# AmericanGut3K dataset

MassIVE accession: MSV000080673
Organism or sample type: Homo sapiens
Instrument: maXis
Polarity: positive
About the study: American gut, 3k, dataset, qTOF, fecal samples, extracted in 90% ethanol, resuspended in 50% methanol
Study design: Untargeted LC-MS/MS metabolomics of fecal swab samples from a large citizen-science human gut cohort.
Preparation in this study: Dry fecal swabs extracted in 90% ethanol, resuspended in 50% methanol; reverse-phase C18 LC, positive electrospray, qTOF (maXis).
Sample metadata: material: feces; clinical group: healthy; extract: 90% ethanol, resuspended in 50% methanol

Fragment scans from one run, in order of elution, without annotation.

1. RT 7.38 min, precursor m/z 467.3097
89.061 57
102.066 22
117.090 47
133.086 124
166.089 39
188.105 31
221.145 75
233.182 22
283.259 38
318.199 23
333.193 30
351.208 66
351.700 24
352.205 24
456.841 32
457.871 23
465.314 27
467.307 999

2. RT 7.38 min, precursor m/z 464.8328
79.051 441
117.088 558
125.133 441
166.083 529
175.133 500
177.114 999
179.128 676
188.100 470
210.115 411
271.710 470
299.076 455
362.728 691
437.809 411
447.822 470
448.371 411
456.818 397
463.233 426
463.298 411

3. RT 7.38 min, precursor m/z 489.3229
86.107 55
89.059 61
115.074 70
133.089 119
155.010 72
177.116 96
188.106 57
210.118 80
232.128 76
373.217 63
407.134 53
421.242 70
425.173 66
430.340 53
481.275 70
487.308 96
487.362 141
489.322 999

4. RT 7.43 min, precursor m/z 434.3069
85.101 99
98.983 999
116.993 212
127.145 90
139.137 107
157.000 58
165.091 55
192.951 58
203.873 75
234.185 90
239.152 81
283.269 70
329.694 84
340.881 78
349.792 55
355.280 75

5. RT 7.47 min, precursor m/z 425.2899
89.062 59
118.093 52
123.117 61
167.063 69
191.181 31
192.933 75
193.120 52
227.121 61
299.933 40
363.293 50
409.295 42
413.333 34
423.237 34
423.311 82
425.291 999

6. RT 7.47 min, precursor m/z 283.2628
84.080 89
97.101 49
153.032 69
194.886 47
203.888 98
228.864 52
241.250 64
242.287 62
281.242 52
283.264 999

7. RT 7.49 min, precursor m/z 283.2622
89.058 58
111.079 49
130.095 51
168.066 86
196.096 43
242.261 64
249.150 45
253.889 43
264.238 39
264.272 99
264.856 58
283.265 999

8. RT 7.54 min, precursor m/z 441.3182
87.046 54
91.053 29
145.101 28
175.134 16
191.130 25
203.109 21
237.187 30
265.220 18
306.240 21
321.141 21
383.356 21
421.013 22
421.834 21
422.842 16
438.498 16
439.193 18
439.504 50
441.320 999

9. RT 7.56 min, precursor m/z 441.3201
148.116 76
179.181 73
334.194 66
337.332 62
363.342 47
396.193 69
401.117 40
425.309 52
438.506 128
439.290 52
439.336 64
439.499 109
441.317 999

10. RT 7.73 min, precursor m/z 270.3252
85.098 999
153.090 431
203.081 372
226.250 529
228.217 411
251.127 490

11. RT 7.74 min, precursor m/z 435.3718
98.983 999
116.996 105
177.120 47
200.167 31
214.981 36
249.113 46
355.249 36
375.369 33

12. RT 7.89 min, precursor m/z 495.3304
89.057 169
97.099 75
98.058 70
98.983 88
109.096 114
130.086 73
131.077 88
133.083 229
171.006 70
177.111 154
250.194 107
284.272 70
311.295 999
312.293 237
327.205 140
437.205 86
492.313 96
495.325 833

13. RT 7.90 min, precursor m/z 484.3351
115.110 280
117.088 140
123.073 206
127.149 240
144.077 200
206.129 200
206.972 200
217.196 180
256.018 193
256.260 220
257.249 127
311.293 999
312.298 273
313.257 173
353.197 146
369.206 140
399.377 153
481.347 140

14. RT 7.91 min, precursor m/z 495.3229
93.062 53
97.056 55
117.091 49
155.090 67
175.100 49
229.109 63
273.138 51
283.181 45
309.176 61
311.257 53
311.297 423
329.320 53
378.276 53
435.146 53
437.229 57
493.341 55
493.424 61
495.324 999

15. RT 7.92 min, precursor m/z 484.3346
77.057 93
81.066 120
89.058 109
107.088 140
133.105 148
144.078 152
166.089 109
265.263 128
277.252 97
285.259 109
301.210 171
311.292 999
464.296 124
464.535 117
466.295 117
481.258 97
481.289 187
481.346 101

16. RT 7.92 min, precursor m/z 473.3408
87.041 125
89.048 170
89.061 331
97.102 121
98.983 327
134.089 116
146.095 108
155.096 134
173.155 161
199.124 175
221.149 130
251.043 161
289.105 108
311.294 999
364.164 121
415.333 116
419.249 130
471.344 358

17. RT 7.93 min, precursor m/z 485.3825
87.044 81
115.115 84
117.090 38
137.130 59
144.959 79
152.121 43
173.150 41
185.142 99
205.130 63
325.259 72
327.209 68
329.310 43
439.828 43
466.359 38
469.943 79
473.885 47
485.379 999

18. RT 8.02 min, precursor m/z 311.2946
88.075 152
111.114 31
123.032 26
158.034 43
214.871 33
270.282 65
271.288 26
273.020 33
311.297 999

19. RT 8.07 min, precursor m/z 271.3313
85.101 613
86.105 999

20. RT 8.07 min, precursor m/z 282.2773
83.086 78
85.103 138
103.040 69
109.100 72
124.110 87
152.057 60
189.165 66
223.155 75
229.908 72
239.153 75
242.286 69
242.869 69
261.901 72
263.285 102
268.007 69
282.276 999

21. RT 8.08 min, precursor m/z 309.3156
95.085 595
121.026 999
137.137 761
148.120 500
175.071 738
181.076 618
197.157 880
201.865 381
210.892 595
227.099 666
239.239 714
253.104 452
270.274 452
290.261 642

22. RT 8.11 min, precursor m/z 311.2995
85.091 165
111.115 203
123.124 150
171.098 143
218.097 210
268.305 165
270.276 301
309.124 158
309.311 999

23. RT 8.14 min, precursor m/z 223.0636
126.053 179
141.936 145
149.136 469
155.971 441
156.984 393
159.942 200
163.041 158
177.960 179
182.961 152
192.004 172
198.960 200
200.974 282
205.192 145
207.031 296
208.039 193
209.014 723
223.066 999

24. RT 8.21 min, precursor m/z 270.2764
83.080 61
85.099 88
99.117 36
109.100 43
146.834 34
197.194 54
213.904 46
270.279 999

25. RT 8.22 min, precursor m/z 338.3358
85.100 39
197.988 36
226.220 31
298.311 999
299.310 113

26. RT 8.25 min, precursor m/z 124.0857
123.092 170
123.885 55
124.085 999

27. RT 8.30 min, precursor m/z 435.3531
98.983 999
116.994 114
267.171 54
308.220 31

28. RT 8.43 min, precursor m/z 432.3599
98.984 999
116.995 38
123.115 47
161.092 61
164.987 52
190.095 50
191.053 52
191.108 102
196.969 47
197.009 59
214.972 50
228.999 80
247.012 47
283.262 43
296.957 42
325.310 49
417.245 49
432.356 114

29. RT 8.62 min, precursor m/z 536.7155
81.030 244
111.119 73
117.089 999
137.104 94
159.139 75
175.132 429
215.145 178
233.176 148
244.170 91
281.836 78
282.278 456
287.010 110
299.304 121
327.202 84
363.179 75
369.233 80
371.103 100
447.366 82

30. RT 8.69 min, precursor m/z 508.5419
89.060 50
134.091 51
175.122 33
176.027 32
237.810 40
239.155 48
256.271 63
283.280 32
284.161 36
284.296 63
308.269 50
327.205 39
411.134 44
457.404 33
490.050 30
505.273 32
506.039 32
508.548 999

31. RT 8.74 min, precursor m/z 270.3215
85.097 999
175.114 479
217.160 380
235.130 360

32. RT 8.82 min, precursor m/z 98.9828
80.973 121
98.983 999

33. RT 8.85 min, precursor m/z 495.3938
98.983 999
116.996 160
124.116 50
185.158 39
211.177 47
239.147 32
267.172 225
268.173 34
287.162 32
327.199 41
332.129 34
351.299 38
435.356 85
436.364 82
457.350 50
477.310 47
492.545 57
493.545 67

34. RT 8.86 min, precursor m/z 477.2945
98.983 999
116.994 129
253.043 44
267.170 131
365.164 78
421.227 50
435.356 122

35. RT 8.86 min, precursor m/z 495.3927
98.983 999
116.994 138
121.015 40
121.099 32
267.175 103
309.335 33
433.360 42
435.374 124
436.366 47
451.205 39
457.352 32
492.559 40
493.553 46

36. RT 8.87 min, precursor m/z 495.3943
84.046 37
98.908 33
98.983 999
116.995 133
133.087 44
261.165 31
267.172 124
290.161 45
377.195 30
435.366 184
436.361 58
457.341 142

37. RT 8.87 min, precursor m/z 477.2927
98.983 999
116.995 72
267.174 188
421.235 32
435.358 151
436.367 55
437.361 30

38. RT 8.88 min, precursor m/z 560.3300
81.033 309
84.043 366
97.109 211
116.995 139
117.092 417
124.085 999
175.133 438
215.144 144
234.181 293
242.116 154
331.721 144
380.243 206
401.772 149
471.991 165
488.330 154
491.163 144
514.369 175
545.294 165

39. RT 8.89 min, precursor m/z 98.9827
80.973 56
98.983 999

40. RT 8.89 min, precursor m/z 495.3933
89.072 58
97.097 34
98.983 999
100.985 58
101.059 35
116.993 89
118.945 37
197.176 45
267.173 188
268.172 37
292.099 40
435.360 218
436.355 75
457.339 118
465.387 38
492.538 66
493.223 81
493.537 61

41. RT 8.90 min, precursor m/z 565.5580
115.076 187
117.090 365
175.132 564
233.171 177
234.173 121
244.160 125
282.279 866
283.279 201
291.216 85
299.307 263
302.210 133
310.309 715
327.333 158
389.246 109
562.325 213
563.327 121
563.380 139
565.565 999

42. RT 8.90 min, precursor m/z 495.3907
85.098 44
98.983 999
101.060 60
113.129 46
145.101 44
157.132 56
221.194 42
223.149 46
228.146 63
267.172 63
309.132 42
366.174 42
408.454 53
435.356 92
435.387 70
436.363 113
489.686 41
493.593 41

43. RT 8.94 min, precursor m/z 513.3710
79.022 210
98.979 219
99.079 210
156.958 289
175.122 202
188.085 272
200.119 193
215.163 219
226.224 228
255.154 210
267.170 999
283.267 237
425.139 280
436.358 464
441.010 315
468.374 272
510.410 394
511.118 219

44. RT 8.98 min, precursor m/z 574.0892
81.031 200
99.080 196
101.060 90
101.098 111
116.008 85
117.090 999
146.112 144
157.102 184
175.133 398
176.133 132
186.122 520
215.155 186
233.172 290
313.192 99
448.295 87
563.388 134
571.419 106
572.028 219

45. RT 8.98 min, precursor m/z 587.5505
83.084 71
87.044 104
99.121 88
117.089 155
160.112 164
175.133 75
197.226 66
271.738 88
292.214 71
363.076 71
389.255 75
419.123 64
475.179 104
531.242 161
558.015 91
571.760 71
586.042 133
587.553 999

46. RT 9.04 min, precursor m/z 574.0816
77.045 114
81.029 134
87.042 102
99.077 138
101.096 136
108.084 118
117.091 999
175.132 591
186.124 299
204.153 234
215.146 175
233.172 477
234.178 162
244.165 215
262.206 165
291.217 199
571.413 112
572.425 102

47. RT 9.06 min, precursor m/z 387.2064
115.062 302
136.092 372
223.062 232
224.046 232
228.196 279
271.136 279
297.080 244
305.216 302
322.193 418
339.336 534
340.347 221
341.180 337
342.206 221
368.197 418
371.254 209
385.249 999
385.298 290
385.352 279

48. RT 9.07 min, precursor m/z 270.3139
85.100 115
97.100 88
254.074 53
270.312 999

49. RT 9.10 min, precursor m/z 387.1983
97.063 74
123.107 56
149.132 83
203.178 92
209.013 62
283.256 59
284.158 65
304.310 62
328.295 83
331.303 68
339.344 149
341.197 107
341.233 62
351.846 56
371.256 107
385.215 77
385.261 401
387.199 999

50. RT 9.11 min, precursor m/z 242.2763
81.658 314
85.101 999

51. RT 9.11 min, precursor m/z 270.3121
85.097 53
95.084 69
97.097 62
124.096 69
170.103 44
198.141 44
270.314 999

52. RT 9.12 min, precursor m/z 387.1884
117.076 152
128.107 106
150.136 238
266.994 179
339.229 126
339.353 443
341.193 377
347.103 146
373.816 238
385.252 999
385.289 298
385.360 139

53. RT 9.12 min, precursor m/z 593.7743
81.030 456
87.042 265
101.095 170
117.089 999
118.092 217
175.130 305
186.124 273
215.140 138
233.175 416
234.178 151
244.168 270
309.330 223
310.306 562
311.317 215
327.337 191
349.261 164
590.401 196
590.731 204

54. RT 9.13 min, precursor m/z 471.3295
84.081 106
95.082 77
98.980 65
99.081 95
177.108 77
179.107 52
186.138 62
205.114 57
251.035 77
320.287 103
426.997 103
451.358 59
468.316 83
468.423 111
468.541 57
469.381 52
469.538 75
471.326 999

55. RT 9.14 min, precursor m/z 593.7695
81.029 117
99.075 98
117.089 999
133.078 77
175.133 568
186.124 236
204.156 113
215.147 311
233.174 290
255.161 82
291.215 100
310.314 437
327.330 79
337.339 98
360.246 84
371.738 88
389.250 140
590.398 79

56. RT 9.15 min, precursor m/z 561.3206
124.088 94
233.170 52
281.294 147
282.279 999
299.303 164
309.325 90
310.310 983
327.336 134
515.321 31
559.383 213
561.325 246

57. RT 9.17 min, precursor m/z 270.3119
85.102 45
123.082 103
198.133 43
203.025 38
211.137 58
254.201 40
263.966 34
270.315 999

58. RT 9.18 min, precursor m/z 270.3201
141.162 839
253.142 999

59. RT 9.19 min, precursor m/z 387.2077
157.125 317
199.165 254
214.085 634
239.248 317
283.147 349
320.808 365
328.796 396
333.809 380
339.345 824
341.187 587
342.195 444
367.341 301
385.258 999

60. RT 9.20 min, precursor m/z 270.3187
143.091 70
155.108 53
203.870 57
212.236 59
225.196 42
253.220 51
270.315 999

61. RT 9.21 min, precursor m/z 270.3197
85.099 999
172.079 785
199.074 428
227.143 832
228.090 381

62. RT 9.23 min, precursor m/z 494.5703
79.052 48
98.984 999
146.091 80
181.952 46
187.038 90
256.234 37
259.082 46
267.175 117
268.187 65
285.190 54
422.843 39
431.412 42
435.235 39
435.368 274
453.330 63
455.350 37
474.190 42
494.569 748

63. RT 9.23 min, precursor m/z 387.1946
84.089 51
90.053 67
91.972 64
172.887 49
222.085 44
223.065 44
233.173 80
252.237 44
283.148 98
302.822 75
341.187 98
347.028 85
367.378 54
368.416 72
385.199 59
385.261 350
385.337 49
387.198 999

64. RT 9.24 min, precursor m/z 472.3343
77.004 154
98.983 478
116.993 159
133.103 138
135.083 223
137.012 138
161.113 133
209.129 138
257.116 170
264.921 250
267.171 356
323.041 213
356.150 159
363.176 245
415.147 144
427.299 154
431.360 271
472.338 999

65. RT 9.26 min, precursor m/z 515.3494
98.983 373
137.129 82
140.013 82
176.961 82
256.151 82
256.248 79
273.163 137
302.306 85
341.811 91
353.145 79
435.358 225
459.290 131
467.372 97
502.399 100
512.377 88
512.506 161
513.338 106
515.356 999

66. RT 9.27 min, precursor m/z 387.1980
149.134 43
167.045 39
177.165 64
181.055 54
223.061 41
283.147 41
295.245 52
299.122 47
300.062 34
311.059 30
339.345 90
341.197 103
355.063 51
385.256 416
385.343 45
387.198 999

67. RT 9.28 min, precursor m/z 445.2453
89.058 44
109.100 60
111.117 58
149.023 87
190.902 50
250.137 51
369.184 34
377.050 44
379.242 36
399.235 56
435.825 36
443.263 61
443.333 999

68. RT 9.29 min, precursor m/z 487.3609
111.047 70
128.995 107
133.065 130
157.098 84
175.138 90
195.117 87
257.045 87
267.162 100
284.822 124
367.699 80
369.253 90
378.704 94
432.221 74
443.268 80
485.236 77
485.307 164
485.374 197
487.358 999

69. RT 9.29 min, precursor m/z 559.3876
98.981 137
108.086 96
124.085 562
129.923 87
190.900 93
214.003 82
270.270 134
310.312 114
341.206 93
357.347 93
515.319 111
538.505 102
539.536 117
540.363 102
556.531 192
557.376 122
557.454 119
559.380 999

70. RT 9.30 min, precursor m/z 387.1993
97.066 31
98.984 34
164.154 89
195.170 36
207.033 45
296.013 72
321.312 31
325.818 45
329.148 56
341.189 96
385.272 262
387.200 999

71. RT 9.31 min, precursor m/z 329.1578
115.940 94
176.993 67
183.076 72
193.119 46
227.067 59
228.895 75
283.157 54
308.120 43
327.175 64
327.247 72
329.155 999

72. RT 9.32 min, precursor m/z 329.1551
98.982 42
108.076 58
133.061 79
151.109 50
162.898 47
282.272 58
283.150 53
310.309 63
327.130 60
327.339 53
329.158 999

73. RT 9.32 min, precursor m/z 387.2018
98.068 74
127.129 80
130.087 63
139.078 66
143.122 69
147.119 88
174.991 55
175.160 44
225.035 52
283.140 63
339.347 173
341.201 66
371.370 63
385.228 129
385.259 77
385.290 138
387.198 999

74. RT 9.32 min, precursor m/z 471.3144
87.041 399
98.984 999
129.076 399
156.017 300
251.049 699
256.261 599
261.141 333
284.834 449
351.325 300
429.312 316
438.143 366
451.175 266
452.424 550
464.563 316
468.426 433
468.542 683
469.302 266
469.460 416
